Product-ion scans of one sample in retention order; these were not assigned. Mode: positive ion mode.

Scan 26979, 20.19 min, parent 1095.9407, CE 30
mz	relative abundance
135.7024	53
310.3111	100
658.5501	85

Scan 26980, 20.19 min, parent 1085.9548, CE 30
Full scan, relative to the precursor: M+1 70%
mz	relative abundance
215.9863	59
310.3118	100
909.6525	53

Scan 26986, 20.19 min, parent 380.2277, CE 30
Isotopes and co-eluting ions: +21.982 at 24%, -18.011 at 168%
mz	relative abundance
53.6400	87
67.4269	88
70.0981	90
80.4110	100
97.0646	94

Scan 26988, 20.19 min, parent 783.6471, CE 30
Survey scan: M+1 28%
mz	relative abundance
88.9368	12
184.0729	12
408.7016	11
432.4077	11
439.1368	11
783.6473	100

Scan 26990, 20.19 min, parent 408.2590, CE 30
mz	relative abundance
53.9335	59
88.1119	100
102.1281	76
169.0851	55

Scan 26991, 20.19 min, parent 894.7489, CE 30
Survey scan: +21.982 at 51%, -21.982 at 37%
mz	relative abundance
137.5837	93
325.5058	100
614.8798	98

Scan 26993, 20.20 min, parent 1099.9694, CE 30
mz	relative abundance
187.0511	11
238.1223	11
303.7318	12
310.3086	20
605.5508	100
611.0867	12
1024.1490	15

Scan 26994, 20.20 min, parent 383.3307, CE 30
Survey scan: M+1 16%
mz	relative abundance
88.1123	15
95.0851	21
175.1123	17
383.3287	100

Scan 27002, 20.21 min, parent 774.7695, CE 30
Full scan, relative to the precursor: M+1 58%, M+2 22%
mz	relative abundance
88.1119	100
121.1003	4
126.8591	3
184.0729	4
204.8201	3
456.4777	3
557.0897	4

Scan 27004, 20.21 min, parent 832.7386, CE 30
mz	relative abundance
184.0750	92
250.7367	96
425.2788	94
710.5564	100

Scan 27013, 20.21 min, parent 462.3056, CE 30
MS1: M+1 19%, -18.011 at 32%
mz	relative abundance
59.9292	11
88.1117	100
102.1275	54
270.1243	10

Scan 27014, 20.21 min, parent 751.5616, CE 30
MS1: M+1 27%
mz	relative abundance
88.1119	100
89.1154	7

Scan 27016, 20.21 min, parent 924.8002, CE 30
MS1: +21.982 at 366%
mz	relative abundance
102.1277	100
118.8999	86
329.6615	91

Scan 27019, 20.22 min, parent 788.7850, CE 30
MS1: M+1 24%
mz	relative abundance
102.1275	100
153.8752	13
184.0736	22
469.2191	11
550.3328	13

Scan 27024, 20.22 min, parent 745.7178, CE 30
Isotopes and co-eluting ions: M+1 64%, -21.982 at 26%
mz	relative abundance
88.9673	63
89.0598	100
118.9400	64
133.0861	78
240.7587	73

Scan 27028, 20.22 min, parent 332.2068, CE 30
mz	relative abundance
56.1850	36
87.8178	36
88.1119	100
91.3603	39
124.6055	41
125.6691	40
164.7723	36

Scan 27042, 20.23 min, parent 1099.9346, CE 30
mz	relative abundance
121.8865	19
155.8983	17
252.9619	16
310.3090	25
358.7549	15
458.3334	17
605.5517	100
1085.4919	18

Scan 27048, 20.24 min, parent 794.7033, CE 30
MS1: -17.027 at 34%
mz	relative abundance
88.1116	45
95.0857	57
130.8710	35
142.9542	39
505.4303	54
533.4595	75
535.4579	46
547.4730	56
555.4368	100
569.4537	70

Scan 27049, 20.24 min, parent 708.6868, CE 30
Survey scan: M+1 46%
mz	relative abundance
88.1118	44
346.1594	32
495.2659	100
551.3297	78
607.3900	96
663.4480	61

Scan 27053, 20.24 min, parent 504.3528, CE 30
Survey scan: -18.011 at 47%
mz	relative abundance
55.7223	16
88.1118	100
102.1276	60
201.2875	16
229.3616	17

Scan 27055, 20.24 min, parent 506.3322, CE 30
mz	relative abundance
88.1119	100
102.1280	14
112.9796	10
407.2818	11

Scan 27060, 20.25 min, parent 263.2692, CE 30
mz	relative abundance
52.3803	11
59.2098	10
59.7812	10
64.8279	9
85.1519	9
132.1384	100
196.0054	10

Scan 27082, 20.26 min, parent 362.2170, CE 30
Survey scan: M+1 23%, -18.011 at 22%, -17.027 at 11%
mz	relative abundance
63.2100	38
88.1119	100
89.4305	45
101.9261	50
161.2940	41

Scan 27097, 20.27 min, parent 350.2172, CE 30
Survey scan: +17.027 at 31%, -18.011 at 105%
mz	relative abundance
70.6829	100

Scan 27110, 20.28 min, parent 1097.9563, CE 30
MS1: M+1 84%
mz	relative abundance
310.3114	69
459.2433	35
589.5565	100
1058.1536	37

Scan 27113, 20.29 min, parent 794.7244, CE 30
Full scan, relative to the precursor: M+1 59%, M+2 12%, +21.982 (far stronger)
mz	relative abundance
132.1385	100
184.0745	54
274.7187	49
527.4130	51
535.4723	61
779.0424	49

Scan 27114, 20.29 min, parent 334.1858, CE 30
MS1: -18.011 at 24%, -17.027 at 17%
mz	relative abundance
54.2509	100
67.6645	92
190.4439	86
225.8156	80
319.5492	78

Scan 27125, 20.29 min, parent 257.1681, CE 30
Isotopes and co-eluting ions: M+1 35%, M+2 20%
mz	relative abundance
70.8587	9
73.2343	10
82.8230	11
166.1158	11
236.4374	11
257.1674	100

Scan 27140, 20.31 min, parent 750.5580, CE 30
mz	relative abundance
88.1119	100
89.1148	1
102.1274	3
334.8181	1

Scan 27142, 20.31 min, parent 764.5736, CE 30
mz	relative abundance
88.1120	3
102.1275	100
192.0596	2
412.2454	1
547.7067	2

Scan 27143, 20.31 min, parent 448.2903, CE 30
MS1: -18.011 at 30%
mz	relative abundance
50.7538	8
78.1879	8
88.1118	100
91.1356	7
102.1278	14
172.5765	8
249.7601	9
426.5963	8

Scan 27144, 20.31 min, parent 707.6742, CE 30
mz	relative abundance
97.1013	70
328.9629	65
471.3753	69
495.2667	63
551.3309	100
607.3912	86

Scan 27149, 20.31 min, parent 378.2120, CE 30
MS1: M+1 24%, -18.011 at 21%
mz	relative abundance
58.5887	37
64.4738	37
72.6386	38
88.1120	100
97.2920	38
119.7527	45
241.6599	43

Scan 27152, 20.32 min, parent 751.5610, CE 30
mz	relative abundance
88.1119	100
89.1152	7
102.1278	2
122.9754	2
214.9975	2
312.7962	2

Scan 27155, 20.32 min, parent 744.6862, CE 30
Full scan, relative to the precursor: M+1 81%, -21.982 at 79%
mz	relative abundance
114.0011	99
195.4115	94
383.1402	100
672.9631	88

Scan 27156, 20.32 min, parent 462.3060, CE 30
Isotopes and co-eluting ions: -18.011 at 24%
mz	relative abundance
52.3675	11
74.4315	13
88.1118	100
93.4430	13
102.1276	43
105.1827	13
130.0108	12
201.3877	11
460.6173	12

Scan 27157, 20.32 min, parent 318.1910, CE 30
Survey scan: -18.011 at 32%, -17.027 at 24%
mz	relative abundance
59.7925	100
106.0303	87

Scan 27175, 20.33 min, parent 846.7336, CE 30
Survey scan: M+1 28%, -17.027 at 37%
mz	relative abundance
95.0855	100
107.0468	97
111.1497	94
421.7943	94

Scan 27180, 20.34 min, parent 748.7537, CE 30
mz	relative abundance
83.0623	32
88.1122	100
294.6890	33
295.2616	37
489.1081	35
495.9585	32
621.5565	34

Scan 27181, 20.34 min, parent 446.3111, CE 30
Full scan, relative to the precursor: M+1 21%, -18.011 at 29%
mz	relative abundance
69.9368	9
88.1118	100
102.1278	29
167.0690	10

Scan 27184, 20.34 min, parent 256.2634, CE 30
mz	relative abundance
67.0143	8
106.9209	9
194.0099	14
256.2632	100

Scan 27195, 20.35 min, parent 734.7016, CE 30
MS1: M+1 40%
mz	relative abundance
88.1119	100
99.1241	69
247.0209	86
310.3109	77
320.7070	74
525.3340	86

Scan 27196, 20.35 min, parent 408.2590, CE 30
mz	relative abundance
60.0736	59
88.1119	100
127.9783	63
314.8952	64
320.7535	62
346.1027	72

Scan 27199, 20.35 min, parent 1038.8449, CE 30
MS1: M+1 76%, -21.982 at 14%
mz	relative abundance
158.1651	9
310.3114	39
631.5666	100
632.5670	11
697.0796	9

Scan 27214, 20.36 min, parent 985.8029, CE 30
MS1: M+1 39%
mz	relative abundance
181.7823	20
194.1443	23
251.0335	24
296.2941	55
310.3108	100
311.3140	44
577.5578	68
578.5586	90
592.5732	54

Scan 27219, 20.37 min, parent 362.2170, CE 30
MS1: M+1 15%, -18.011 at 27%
mz	relative abundance
74.0967	54
88.1119	100
102.1276	40
207.8266	41
298.9424	44

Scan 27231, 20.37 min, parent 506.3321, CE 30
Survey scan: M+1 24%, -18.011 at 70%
mz	relative abundance
88.1116	100
102.1275	15
109.2034	12
114.4934	15
239.7627	13
267.3850	14

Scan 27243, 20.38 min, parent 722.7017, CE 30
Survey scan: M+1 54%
mz	relative abundance
130.1565	93
426.3255	100
435.5014	88
544.3089	91
599.3972	94

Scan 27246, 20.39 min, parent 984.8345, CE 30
mz	relative abundance
296.2946	11
310.3108	79
396.7716	6
416.1247	5
577.5554	100
578.5583	12
591.5729	11
898.5225	5
939.4766	5

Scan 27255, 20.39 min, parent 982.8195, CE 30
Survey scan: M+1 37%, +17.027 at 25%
mz	relative abundance
121.1015	35
307.3019	25
310.3111	100
658.5602	39
884.3391	21
900.6991	25

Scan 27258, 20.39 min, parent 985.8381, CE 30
mz	relative abundance
205.1450	8
226.7458	9
310.3102	75
311.3127	42
577.5558	69
578.5599	100
592.5754	13

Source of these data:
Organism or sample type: Caenorhabditis elegans
Acquired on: Thermo Orbitrap ID-X Tribrid
Medium: NGM plates with OP50, 51 mM NaCl
Material: whole worms (day 1 adults)
Genotype: osm-8(dr170) mutant
Time: day 1 adult
Method: positive mode lipidomics, C18
Sample: sample source: C.Elegans tissue
Dataset: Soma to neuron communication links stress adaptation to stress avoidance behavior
